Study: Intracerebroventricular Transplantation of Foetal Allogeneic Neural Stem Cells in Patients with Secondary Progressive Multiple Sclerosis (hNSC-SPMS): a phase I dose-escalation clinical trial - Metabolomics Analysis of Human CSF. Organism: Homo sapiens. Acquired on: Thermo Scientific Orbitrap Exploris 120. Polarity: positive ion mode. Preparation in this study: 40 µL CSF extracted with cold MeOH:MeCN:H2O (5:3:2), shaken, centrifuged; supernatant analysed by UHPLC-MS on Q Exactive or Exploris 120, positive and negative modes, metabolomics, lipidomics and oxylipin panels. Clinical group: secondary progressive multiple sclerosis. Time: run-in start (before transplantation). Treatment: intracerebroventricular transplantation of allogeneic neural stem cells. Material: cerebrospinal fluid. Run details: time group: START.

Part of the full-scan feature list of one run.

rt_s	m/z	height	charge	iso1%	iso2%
180	725.1229	1.3e5	1	56	-
180	154.9902	9.5e4	-	-	-
180	105.9538	5.3e4	-	-	-
180	366.3731	4.4e4	-	-	-
180	799.1622	3.9e5	1	63	48
180	540.8897	3.0e5	-	-	-
180	796.2049	1.2e5	1	40	-
180	109.0226	4.0e4	-	-	-
180	427.2205	3.9e4	-	-	-
180	406.9526	3.8e4	-	-	-
181	501.3765	5.1e5	1	26	6
181	496.4212	1.6e5	1	25	-
181	912.1976	1.3e5	1	72	-
181	692.8351	8.5e4	-	-	-
181	170.0964	7.9e4	-	-	-
181	915.1961	4.6e4	1	59	-
181	482.1540	4.5e4	-	-	-
181	110.5218	4.0e4	-	-	-
181	83.0605	6.2e5	-	-	-
181	87.0918	3.6e5	-	-	-
181	608.8772	2.8e5	1	11	-
181	472.9021	2.6e5	-	-	-
181	256.2635	1.5e5	-	-	-
181	101.0711	1.4e5	-	-	-
181	795.2068	1.2e5	-	-	-
181	575.1057	1.1e5	1	41	33
181	125.0710	1.0e5	-	-	-
181	744.8524	9.7e4	-	-	-
181	481.1570	8.1e4	-	-	-
181	165.1135	7.2e4	-	-	-
181	88.0758	6.4e4	-	-	-
181	82.0482	6.1e4	-	-	-
181	100.0759	4.9e4	-	-	-
181	108.0684	4.9e4	-	-	-
181	138.0663	4.5e4	-	-	-
181	304.8943	3.8e4	-	-	-
181	294.9390	7.3e5	1	4	-
181	619.0986	3.3e5	1	54	35
181	135.0029	1.4e5	-	-	-
181	69.0446	1.2e5	-	-	-
181	635.1485	1.0e5	-	-	-
181	141.9586	4.7e4	-	-	-
181	616.1409	4.2e4	-	-	-
181	242.9255	3.9e4	-	-	-
181	326.8767	3.7e4	-	-	-
181	541.8929	3.6e4	-	-	-
181	452.3948	1.1e5	1	24	-
181	182.9851	1.0e5	-	-	-
181	363.9299	8.5e4	-	-	-
181	245.2263	6.4e4	-	-	-
181	489.1065	3.8e4	-	-	-
182	338.3418	1.4e5	1	29	-
182	630.1933	4.0e4	-	-	-
182	408.3684	1.9e5	1	26	-
182	391.3421	3.9e4	-	-	-
182	797.1830	1.8e5	1	64	45
182	792.2275	5.5e4	1	70	45
183	369.2976	5.7e5	1	23	-
183	455.3345	1.6e5	1	26	-
183	695.0969	9.6e4	-	-	-
183	364.3422	7.9e4	-	-	-
183	282.2792	4.5e4	-	-	-
183	633.4552	8.5e4	1	31	-
183	567.0611	7.0e4	1	49	33
183	929.0617	5.4e4	1	61	-
183	114.0735	6.6e5	1	4	-
183	523.0976	5.6e5	1	40	24
183	725.0993	4.9e5	1	50	35
183	639.1016	1.7e5	1	65	28
183	579.1059	1.7e5	1	42	30
183	613.1480	1.3e5	-	-	-
183	618.1533	9.6e4	1	51	35
183	563.0744	9.0e4	1	56	36
183	475.0036	8.3e4	1	32	-
183	546.1139	7.8e4	1	55	-
183	793.0865	6.9e4	1	50	45
183	693.0885	5.7e4	-	-	-
183	507.0662	5.6e4	-	-	-
183	375.0634	5.1e4	2	54	-
183	491.0351	3.7e4	-	-	-
184	845.1134	2.1e5	1	82	68
184	840.1578	1.6e5	1	71	64
184	861.0738	1.1e5	1	64	48
184	325.2714	5.1e4	-	-	-
184	729.1218	4.3e4	-	-	-
184	711.1281	3.9e5	1	59	40
184	764.1599	1.5e5	1	69	52
184	706.1724	1.3e5	-	-	-
184	573.1474	1.1e5	1	39	30
184	769.1151	9.1e4	1	60	54
184	568.1917	4.6e4	-	-	-
184	705.2126	3.7e4	-	-	-
184	589.4291	1.0e5	1	27	-
184	584.4737	4.1e4	-	-	-
184	702.2141	2.1e5	1	58	43
184	672.2212	6.5e4	1	45	-
184	665.1195	6.2e4	-	-	-
184	671.2210	6.2e4	-	-	-
184	671.1288	3.7e4	-	-	-
185	685.1873	1.6e5	1	53	38
